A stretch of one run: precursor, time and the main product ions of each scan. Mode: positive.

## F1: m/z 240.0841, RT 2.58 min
87.044 772
158.081 303
172.097 999
240.084 229

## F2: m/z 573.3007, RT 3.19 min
84.081 41
123.117 154
145.049 174
202.107 999
228.124 59
241.238 42
431.662 36
528.313 38
561.700 41
573.303 307

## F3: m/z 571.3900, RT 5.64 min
161.133 113
205.123 201
220.133 76
248.102 32
248.128 999
266.110 43
266.138 926
284.148 220
322.200 83
340.212 77

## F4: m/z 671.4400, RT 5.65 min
242.153 309
260.164 314
261.149 206
270.150 157
279.159 128
288.159 299
306.169 999
324.180 736
366.192 391
422.255 105

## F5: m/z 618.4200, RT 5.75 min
175.075 45
193.087 243
211.097 129
221.081 231
239.092 999
257.101 235
294.135 89
313.163 221
446.254 238
558.380 138

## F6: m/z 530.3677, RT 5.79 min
121.065 39
137.060 40
147.044 29
165.054 168
183.066 39
185.081 168
186.085 43
193.050 377
211.060 999
267.122 269

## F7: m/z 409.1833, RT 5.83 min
89.042 54
95.086 10
116.053 766
128.143 17
172.115 999
204.088 238
297.167 11
391.357 32

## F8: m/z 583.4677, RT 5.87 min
89.060 114
190.123 87
208.132 66
218.118 68
236.128 320
238.107 481
239.111 298
254.139 999
550.081 62
583.468 66

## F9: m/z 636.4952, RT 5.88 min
87.044 109
205.170 92
219.149 31
244.170 91
262.181 165
271.181 53
289.191 487
290.173 104
317.186 619
335.196 999

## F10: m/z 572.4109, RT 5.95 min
149.060 394
179.034 239
193.048 106
221.044 999
239.055 671
253.107 184
295.118 331
351.177 85
369.190 193
460.268 69

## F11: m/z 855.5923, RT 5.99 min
268.169 174
286.179 72
296.164 186
314.174 445
332.185 390
342.169 92
360.181 406
378.191 999
434.252 231
452.262 63

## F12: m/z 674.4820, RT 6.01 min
175.075 22
193.086 176
211.097 105
221.080 165
239.091 999
257.102 349
263.710 23
313.164 146
335.219 89
391.280 33

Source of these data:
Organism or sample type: Zea mays, Bacillus subtilis
Acquired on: Q-Exactive
Preparation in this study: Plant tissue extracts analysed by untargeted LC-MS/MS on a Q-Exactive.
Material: root
Time: time point T4
Title: Corn Time Laps II
MassIVE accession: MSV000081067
